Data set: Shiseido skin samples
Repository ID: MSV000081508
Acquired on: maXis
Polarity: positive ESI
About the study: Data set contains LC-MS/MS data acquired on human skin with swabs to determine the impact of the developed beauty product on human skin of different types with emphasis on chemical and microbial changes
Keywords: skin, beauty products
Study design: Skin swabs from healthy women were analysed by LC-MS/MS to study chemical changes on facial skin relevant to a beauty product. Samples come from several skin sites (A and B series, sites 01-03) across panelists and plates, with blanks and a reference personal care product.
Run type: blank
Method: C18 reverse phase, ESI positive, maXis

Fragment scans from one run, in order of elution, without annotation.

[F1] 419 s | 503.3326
205.0958: 34; 245.0747: 30; 269.1054: 28; 272.8880: 34; 285.1566: 40; 341.8845: 29; 398.8639: 28; 500.3782: 42; 501.3223: 63; 503.3277: 100

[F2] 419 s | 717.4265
175.1478: 32; 243.0339: 37; 371.2516: 32; 401.2334: 66; 490.3817: 31; 545.2867: 32; 714.3601: 43; 714.4573: 35; 715.4450: 100; 715.4891: 38

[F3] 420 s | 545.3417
125.0960: 17; 203.0642: 22; 243.1701: 21; 265.1269: 19; 281.1567: 19; 307.1761: 17; 399.8608: 23; 430.1852: 17; 543.3619: 35; 545.3480: 100

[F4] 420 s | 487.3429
151.1130: 14; 166.9291: 13; 204.0396: 10; 213.0588: 10; 263.0854: 11; 399.8661: 12; 426.2991: 13; 485.1177: 57; 485.3162: 19; 487.3379: 100

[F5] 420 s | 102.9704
84.9600: 100; 88.1289: 5; 97.0280: 31; 98.5064: 15; 102.9688: 20

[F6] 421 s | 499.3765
97.0691: 10; 164.1613: 10; 217.0725: 11; 249.0904: 10; 335.2140: 12; 479.3647: 10; 497.2879: 10; 497.3352: 20; 497.3711: 21; 499.3722: 100

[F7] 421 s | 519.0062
115.0723: 35; 194.9083: 37; 307.1381: 34; 410.7221: 38; 498.4979: 70; 499.0039: 51; 507.4984: 72; 508.0143: 48; 516.3679: 36; 517.3502: 100

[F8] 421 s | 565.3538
143.1097: 64; 205.1957: 53; 313.2293: 54; 317.2077: 56; 321.1053: 61; 375.1935: 53; 453.3130: 55; 562.4069: 57; 563.3385: 55; 563.4070: 100

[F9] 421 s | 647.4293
127.0776: 24; 222.1198: 28; 279.1607: 26; 416.2017: 25; 422.1900: 24; 546.1542: 29; 637.8005: 23; 645.3243: 23; 645.3928: 36; 647.4366: 100

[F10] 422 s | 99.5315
75.0497: 5; 79.0163: 17; 87.0291: 23; 88.0247: 64; 89.0263: 23; 97.0271: 100

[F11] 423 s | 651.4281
184.0752: 16; 239.0955: 9; 336.1806: 11; 445.1980: 10; 649.3033: 10; 649.3415: 10; 649.3783: 10; 649.4116: 10; 649.4540: 13; 651.4208: 100

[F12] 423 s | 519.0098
136.1193: 41; 267.2744: 39; 332.1989: 41; 430.7722: 43; 475.3488: 40; 498.4832: 92; 503.4097: 38; 507.4937: 81; 516.3403: 40; 517.3397: 100

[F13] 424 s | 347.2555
95.0845: 11; 97.0992: 10; 177.1686: 13; 189.1033: 14; 219.0981: 15; 263.1465: 14; 280.8744: 13; 288.1633: 10; 309.2038: 11; 347.2544: 100

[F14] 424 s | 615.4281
99.0810: 12; 161.1031: 15; 223.0658: 14; 315.1643: 13; 436.2669: 12; 503.3536: 15; 522.1066: 16; 526.7771: 13; 613.4450: 16; 615.4300: 100

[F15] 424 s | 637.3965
107.0849: 44; 234.0948: 40; 277.1459: 50; 405.2239: 41; 449.3379: 45; 451.7858: 41; 479.3078: 46; 553.2276: 42; 635.4001: 100; 635.4535: 46

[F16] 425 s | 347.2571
94.0688: 29; 135.1151: 20; 196.0947: 24; 215.1046: 22; 233.0743: 25; 273.8454: 21; 329.1994: 20; 340.6923: 23; 345.2882: 25; 347.2563: 100

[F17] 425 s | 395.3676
121.1032: 33; 133.1032: 30; 173.1210: 23; 255.1482: 24; 287.1166: 25; 303.1626: 23; 355.2191: 23; 364.7246: 26; 369.1860: 37; 395.3705: 100

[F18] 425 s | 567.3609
217.1238: 17; 233.0797: 12; 253.1515: 15; 359.2356: 13; 470.1597: 14; 479.7395: 13; 488.4760: 12; 565.3391: 22; 565.4125: 17; 567.3629: 100

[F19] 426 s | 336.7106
81.0740: 100; 105.0681: 75; 110.1071: 76; 177.0052: 82; 219.0150: 88; 235.0823: 85; 243.1152: 80; 254.8835: 67; 291.8898: 71; 333.2148: 75

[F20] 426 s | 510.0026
109.1002: 100; 135.0802: 66; 177.1284: 59; 220.0360: 56; 229.1426: 97; 263.1972: 69; 317.2014: 61; 355.2418: 69; 478.7644: 64; 498.4956: 78

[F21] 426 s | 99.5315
88.0049: 30; 88.0240: 61; 89.9871: 4; 91.0259: 28; 96.0091: 27; 97.0273: 100

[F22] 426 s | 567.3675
187.1531: 8; 189.1671: 10; 238.1192: 8; 451.8240: 7; 508.3539: 9; 516.3401: 7; 550.3585: 7; 565.3264: 7; 565.3792: 12; 567.3655: 100

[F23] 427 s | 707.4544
289.1768: 25; 293.2115: 36; 396.7863: 25; 410.7046: 27; 519.3352: 35; 543.8196: 28; 704.4576: 28; 705.3575: 30; 705.4568: 100; 707.4504: 92

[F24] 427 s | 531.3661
161.1367: 28; 233.1199: 27; 334.1621: 24; 336.1806: 24; 347.1832: 21; 507.5001: 50; 508.0056: 30; 523.8022: 21; 529.3476: 68; 531.3618: 100

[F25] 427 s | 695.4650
152.1199: 42; 227.1291: 46; 353.2740: 41; 425.7617: 42; 507.3889: 54; 509.3512: 41; 659.4461: 42; 677.4387: 68; 693.4402: 51; 695.4581: 100

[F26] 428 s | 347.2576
123.1136: 15; 156.1346: 18; 247.0914: 14; 272.0940: 13; 277.1275: 13; 277.1738: 16; 295.1961: 17; 325.6986: 13; 336.1946: 12; 347.2567: 100

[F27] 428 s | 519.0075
242.1020: 38; 307.1768: 39; 348.1487: 38; 507.5090: 71; 507.9966: 55; 509.7016: 40; 517.2780: 50; 517.3084: 49; 517.3484: 74; 517.3822: 100

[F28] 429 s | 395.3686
95.0845: 18; 111.1137: 9; 123.1127: 9; 180.1832: 8; 247.0840: 23; 311.2009: 8; 376.2101: 7; 393.2079: 9; 393.2678: 10; 395.3713: 100

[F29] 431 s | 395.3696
121.1053: 16; 145.0966: 15; 157.1082: 13; 161.1301: 16; 187.1466: 19; 213.1646: 12; 256.2148: 13; 325.2084: 14; 393.2709: 13; 395.3666: 100

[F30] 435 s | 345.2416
158.9939: 14; 205.1006: 17; 229.1551: 13; 235.1427: 11; 241.2217: 13; 243.1287: 10; 257.1357: 13; 323.0855: 14; 324.6946: 27; 345.2425: 100

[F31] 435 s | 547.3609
137.0993: 10; 161.1345: 11; 177.0867: 10; 213.0835: 10; 233.0916: 11; 350.6883: 11; 478.2759: 13; 545.3433: 23; 545.4139: 28; 547.3625: 100

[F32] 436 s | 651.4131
213.1140: 17; 227.1241: 12; 227.1821: 11; 237.1790: 11; 397.9003: 11; 405.2332: 12; 479.3033: 12; 573.2607: 11; 649.4299: 28; 651.4150: 100

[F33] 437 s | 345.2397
159.1146: 15; 177.0654: 19; 193.1023: 17; 253.1940: 18; 277.1853: 14; 323.0634: 16; 324.1967: 15; 324.7023: 15; 333.1494: 14; 345.2433: 100

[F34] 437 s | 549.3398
203.0980: 9; 337.0677: 10; 377.2308: 10; 381.2262: 9; 405.2260: 15; 505.2914: 11; 529.3805: 11; 546.4033: 12; 547.3580: 79; 549.3392: 100

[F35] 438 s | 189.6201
95.0914: 50; 109.1014: 29; 132.0862: 37; 147.1128: 24; 167.0127: 33; 169.1058: 100; 172.9783: 24; 175.1511: 36; 178.1071: 68; 187.1158: 78

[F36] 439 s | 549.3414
247.1158: 7; 249.1564: 8; 377.2316: 12; 378.2286: 20; 405.1565: 11; 405.2147: 14; 531.6207: 11; 546.4183: 34; 547.3551: 36; 549.3402: 100

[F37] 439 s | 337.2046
93.0709: 4; 189.0074: 4; 230.0794: 4; 257.0697: 4; 263.1140: 4; 281.1853: 4; 319.1970: 12; 320.2055: 7; 321.2234: 13; 337.2042: 100

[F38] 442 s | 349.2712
166.1723: 10; 173.0316: 11; 197.0771: 9; 215.0613: 10; 263.0813: 17; 293.1414: 9; 296.1831: 9; 298.1525: 11; 319.2009: 19; 349.2694: 100

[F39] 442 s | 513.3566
97.1055: 57; 159.0967: 45; 263.0817: 48; 271.1403: 52; 313.2885: 56; 329.2441: 46; 335.2190: 60; 465.1807: 52; 511.3274: 95; 513.3561: 100

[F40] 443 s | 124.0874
97.0279: 8; 124.0869: 100

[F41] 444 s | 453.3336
99.0445: 19; 172.1061: 18; 193.1183: 19; 267.1686: 18; 272.8914: 19; 386.6855: 24; 395.2915: 31; 396.2944: 30; 413.7442: 23; 453.3365: 100

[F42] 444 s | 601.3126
199.0265: 6; 261.0389: 6; 266.8379: 6; 315.0940: 7; 355.2445: 6; 454.3439: 6; 471.1660: 6; 599.4179: 19; 599.4612: 8; 601.3090: 100

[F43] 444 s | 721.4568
220.0661: 18; 337.1664: 20; 375.2431: 20; 679.4352: 20; 698.2177: 19; 718.4528: 29; 718.4800: 34; 719.4415: 32; 719.4655: 38; 721.4526: 100

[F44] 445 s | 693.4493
107.0853: 41; 137.0988: 26; 161.1330: 25; 227.1306: 26; 249.1107: 27; 410.2292: 28; 673.4570: 27; 677.4433: 27; 691.4636: 87; 693.4528: 100

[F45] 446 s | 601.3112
151.1127: 6; 179.0667: 5; 259.0360: 9; 315.0982: 9; 471.1756: 3; 527.2377: 6; 545.2537: 5; 581.4500: 3; 599.4255: 7; 601.3098: 100

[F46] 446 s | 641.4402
179.1452: 31; 220.0484: 33; 341.2539: 34; 435.3294: 60; 453.3468: 45; 537.3202: 34; 555.3861: 35; 623.3697: 31; 639.4449: 69; 641.4361: 100

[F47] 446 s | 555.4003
125.0619: 23; 157.1219: 19; 351.2054: 17; 367.8022: 18; 483.8831: 18; 525.7996: 19; 537.3694: 19; 553.3416: 31; 553.3822: 26; 555.3959: 100

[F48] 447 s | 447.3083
121.1009: 73; 209.0788: 90; 219.0947: 68; 251.1863: 89; 277.1415: 100; 279.0615: 67; 285.1570: 65; 293.1452: 80; 317.1552: 65; 383.1921: 71

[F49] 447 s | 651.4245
172.9660: 17; 229.1945: 26; 231.0956: 17; 343.2209: 37; 371.1336: 16; 453.3299: 19; 550.3165: 18; 648.4192: 27; 649.4363: 56; 651.4233: 100

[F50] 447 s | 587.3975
251.1254: 60; 291.1921: 58; 319.1887: 57; 396.3169: 50; 397.3093: 80; 398.3108: 73; 415.2919: 50; 464.2636: 64; 585.3701: 100; 585.4420: 81

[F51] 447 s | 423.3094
165.0573: 5; 208.1404: 5; 215.0654: 4; 275.0759: 6; 285.2207: 5; 317.1349: 4; 355.1752: 4; 362.2156: 4; 421.2832: 9; 423.3066: 100

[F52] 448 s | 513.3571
197.0487: 65; 245.0665: 49; 309.1636: 70; 351.1885: 55; 364.8361: 53; 397.3022: 51; 414.2230: 51; 438.7974: 61; 461.3228: 63; 511.3414: 100

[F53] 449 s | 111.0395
79.0179: 27; 88.0215: 100; 99.9791: 5; 103.8908: 40

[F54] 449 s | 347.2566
95.0867: 14; 193.0448: 9; 229.0746: 9; 235.0607: 11; 262.2290: 9; 287.2188: 9; 288.8923: 11; 303.1636: 8; 337.2246: 10; 347.2515: 100

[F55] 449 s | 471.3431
162.0771: 6; 163.1081: 6; 195.1456: 7; 201.1608: 6; 241.0255: 8; 250.1325: 8; 356.7175: 7; 469.3380: 11; 469.3741: 11; 471.3400: 100

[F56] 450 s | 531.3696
165.1269: 22; 199.1765: 22; 253.1121: 23; 289.0938: 23; 327.1677: 23; 339.2688: 20; 364.1227: 20; 507.4974: 32; 529.3508: 100; 529.3949: 27

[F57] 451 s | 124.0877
123.0898: 12; 124.0376: 11; 124.0872: 100

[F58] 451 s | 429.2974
222.0166: 15; 239.1986: 16; 259.0486: 11; 263.0773: 12; 273.2219: 13; 319.2243: 27; 348.1646: 15; 353.3246: 12; 427.3103: 12; 429.2962: 100

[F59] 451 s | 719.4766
265.1491: 12; 331.1693: 13; 479.2835: 11; 563.3474: 12; 604.9990: 17; 716.4357: 25; 716.4880: 13; 717.3674: 10; 717.4517: 50; 719.4852: 100

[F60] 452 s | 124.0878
123.1162: 15; 123.9697: 15; 124.0875: 100; 124.1642: 3

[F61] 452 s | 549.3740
125.0217: 24; 233.1110: 29; 255.2405: 25; 270.1296: 25; 282.1865: 28; 431.2421: 23; 509.3787: 25; 547.3572: 70; 547.4200: 41; 549.3792: 100

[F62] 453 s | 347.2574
107.0858: 5; 177.0096: 4; 233.0667: 4; 273.0968: 4; 277.1610: 4; 281.1584: 4; 297.0989: 4; 329.2732: 4; 343.4270: 6; 347.2570: 100

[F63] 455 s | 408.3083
236.1608: 95; 237.1686: 51; 247.0787: 36; 250.1796: 100; 250.2612: 37; 266.1676: 81; 267.1812: 48; 362.3047: 37; 393.3529: 45; 406.2935: 64

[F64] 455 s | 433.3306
98.9804: 14; 237.1314: 14; 239.1318: 14; 263.0818: 17; 273.0995: 19; 289.1067: 18; 360.2129: 13; 431.3205: 18; 431.3640: 14; 433.3292: 100

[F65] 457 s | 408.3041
125.0609: 91; 164.1107: 86; 169.0682: 70; 215.0592: 75; 225.0413: 67; 237.1640: 70; 257.0523: 100; 313.3701: 91; 323.2159: 78; 393.3139: 85

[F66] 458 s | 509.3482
111.0793: 5; 133.1096: 6; 152.0788: 5; 187.0486: 5; 187.1519: 5; 239.1295: 4; 449.3320: 6; 507.3428: 10; 507.3807: 10; 509.3424: 100

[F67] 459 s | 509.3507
197.0764: 8; 277.1699: 7; 293.1712: 7; 349.2132: 8; 392.7032: 8; 449.3549: 8; 449.4549: 8; 450.3358: 9; 507.3583: 20; 509.3490: 100

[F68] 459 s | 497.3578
157.0237: 14; 270.2061: 14; 299.2188: 12; 313.1789: 13; 327.2236: 11; 432.1920: 14; 465.3394: 17; 479.3457: 19; 495.3546: 62; 497.3621: 100

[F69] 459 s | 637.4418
143.0873: 9; 183.1062: 9; 184.0752: 8; 289.1734: 8; 342.6778: 8; 347.2275: 8; 431.3004: 7; 607.8340: 9; 635.4431: 27; 637.4454: 100

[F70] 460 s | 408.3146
169.0873: 34; 220.1722: 36; 236.1618: 67; 250.1818: 100; 259.1267: 38; 308.1834: 36; 334.8562: 34; 338.1819: 35; 360.7087: 35; 408.3088: 49

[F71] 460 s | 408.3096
85.1213: 34; 166.0807: 24; 178.1184: 25; 221.1733: 41; 236.1621: 100; 241.9360: 27; 250.1765: 89; 266.1747: 36; 267.1758: 24; 278.1430: 25

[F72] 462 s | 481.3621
156.1200: 9; 185.1227: 9; 199.0663: 10; 275.1581: 9; 286.1164: 10; 397.3038: 9; 437.2464: 11; 443.1661: 12; 479.3343: 31; 481.3629: 100

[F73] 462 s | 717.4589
159.1184: 13; 167.1140: 13; 235.1401: 13; 249.1127: 14; 453.3217: 13; 474.7764: 13; 615.3320: 13; 715.4424: 43; 715.4765: 47; 717.4659: 100

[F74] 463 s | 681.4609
223.0978: 13; 227.1288: 28; 235.9020: 14; 273.1956: 12; 311.1433: 14; 347.2115: 13; 381.1960: 13; 678.4402: 21; 679.4562: 100; 681.4579: 93

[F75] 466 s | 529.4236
123.0384: 4; 187.1461: 5; 313.2227: 4; 339.2870: 5; 361.2752: 5; 377.3257: 5; 439.2954: 4; 526.3721: 5; 527.4081: 12; 529.4221: 100

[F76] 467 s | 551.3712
151.0802: 14; 185.0946: 14; 263.1595: 15; 299.1534: 14; 336.1595: 16; 371.2430: 19; 434.7981: 14; 496.2421: 16; 549.3004: 16; 549.3831: 100

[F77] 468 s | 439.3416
95.0881: 17; 159.1171: 12; 189.1622: 10; 209.0466: 11; 225.1069: 10; 227.1853: 12; 329.0948: 10; 416.2522: 12; 437.3317: 14; 439.3358: 100

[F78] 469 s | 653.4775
107.0841: 7; 172.1070: 8; 185.1362: 7; 211.0943: 18; 468.3509: 7; 477.3624: 8; 650.4543: 10; 651.4172: 34; 651.5067: 7; 653.4715: 100

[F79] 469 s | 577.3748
175.1095: 13; 187.1087: 14; 189.1187: 14; 212.1111: 13; 250.1795: 21; 280.2376: 15; 318.1928: 18; 559.7741: 15; 575.3908: 77; 577.3793: 100

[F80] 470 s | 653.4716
175.1235: 7; 211.0935: 13; 257.1093: 7; 353.1598: 7; 383.7336: 8; 433.3381: 8; 467.3089: 11; 496.3763: 7; 651.4557: 35; 653.4724: 100

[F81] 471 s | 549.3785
211.0964: 13; 267.0915: 12; 356.1891: 13; 459.9019: 12; 486.3436: 12; 508.8089: 11; 529.4083: 11; 546.3739: 12; 547.3654: 41; 549.3752: 100

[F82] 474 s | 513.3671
149.0975: 8; 211.0650: 8; 259.1614: 12; 355.2444: 10; 381.2772: 15; 415.2838: 16; 423.3119: 10; 429.2982: 12; 511.3582: 48; 513.3740: 100

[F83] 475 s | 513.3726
113.0996: 23; 121.1056: 21; 177.1251: 21; 197.1245: 24; 235.1295: 28; 397.2845: 23; 407.2685: 21; 425.7332: 27; 511.3586: 87; 513.3755: 100

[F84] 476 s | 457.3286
189.1726: 14; 233.1598: 19; 266.2567: 15; 289.1923: 13; 413.3305: 12; 421.3392: 11; 439.3567: 15; 441.3213: 13; 455.3525: 15; 457.3275: 100

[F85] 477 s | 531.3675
121.1016: 8; 189.1644: 10; 203.1826: 9; 240.1912: 9; 263.1595: 11; 277.1359: 11; 289.2603: 8; 528.4177: 10; 529.4030: 82; 531.3640: 100

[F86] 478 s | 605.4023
249.1106: 26; 263.1217: 27; 305.1724: 24; 325.2770: 24; 425.3820: 37; 443.3773: 19; 549.4221: 19; 602.4496: 31; 603.3888: 64; 603.4236: 100

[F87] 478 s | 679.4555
111.0856: 20; 171.0980: 21; 173.1331: 21; 189.1633: 19; 202.1088: 25; 298.6788: 24; 318.1768: 24; 676.4184: 21; 676.4827: 28; 677.4683: 100

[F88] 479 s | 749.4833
191.1782: 7; 235.0572: 7; 297.1777: 7; 381.2733: 7; 462.2419: 7; 561.3770: 9; 746.5191: 15; 747.4676: 23; 747.5420: 15; 749.4895: 100

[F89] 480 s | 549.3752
123.1161: 29; 163.1214: 31; 181.0842: 57; 203.1805: 42; 291.1515: 32; 393.3365: 32; 451.3688: 32; 503.3886: 29; 547.3762: 100; 547.4396: 70

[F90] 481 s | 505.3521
139.0757: 5; 147.0373: 8; 161.0642: 6; 223.1311: 10; 365.2738: 5; 379.2814: 10; 474.8268: 5; 503.3344: 29; 503.3703: 15; 505.3484: 100

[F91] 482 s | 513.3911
163.1529: 39; 189.1654: 69; 191.1811: 68; 203.1767: 96; 225.1057: 28; 263.2009: 56; 452.3648: 32; 453.3688: 88; 511.3671: 77; 513.3847: 100

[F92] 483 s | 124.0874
92.3688: 3; 124.0881: 100

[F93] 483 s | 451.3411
96.0833: 4; 135.1189: 6; 218.0618: 5; 231.1080: 4; 349.2719: 6; 357.2263: 4; 365.6758: 6; 422.1737: 4; 449.3235: 46; 451.3380: 100

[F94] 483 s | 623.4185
83.0498: 7; 123.0814: 10; 223.1294: 9; 239.1316: 7; 281.1898: 9; 331.0008: 7; 449.3475: 8; 451.3016: 14; 621.4266: 43; 623.4140: 100

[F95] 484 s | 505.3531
139.1155: 2; 179.1779: 2; 223.1249: 2; 225.1333: 2; 435.7684: 3; 438.8545: 2; 486.4160: 2; 503.3340: 3; 503.3686: 9; 505.3506: 100

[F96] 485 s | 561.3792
249.1123: 25; 263.1757: 6; 305.1357: 9; 313.2701: 4; 320.2314: 5; 403.2916: 4; 494.3535: 5; 543.3660: 3; 559.3905: 28; 561.3746: 100

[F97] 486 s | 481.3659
185.1409: 7; 209.1163: 6; 321.1713: 8; 397.3281: 6; 464.1854: 6; 465.3705: 7; 475.3005: 7; 479.3103: 7; 479.3473: 18; 481.3647: 100

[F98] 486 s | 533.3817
229.1185: 14; 249.1065: 17; 297.0975: 10; 349.2653: 13; 350.2728: 14; 468.3727: 11; 495.7215: 12; 531.3720: 100; 531.4495: 10; 533.3866: 95

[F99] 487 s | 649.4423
293.1308: 5; 295.1902: 5; 317.1740: 8; 461.3651: 6; 477.3477: 5; 631.4475: 5; 646.4584: 6; 647.4126: 17; 647.4534: 19; 649.4389: 100

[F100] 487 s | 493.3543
175.1059: 13; 191.1053: 10; 192.1119: 7; 193.1260: 9; 201.1553: 8; 274.2347: 7; 344.8376: 7; 466.8394: 7; 491.3723: 26; 493.3483: 100
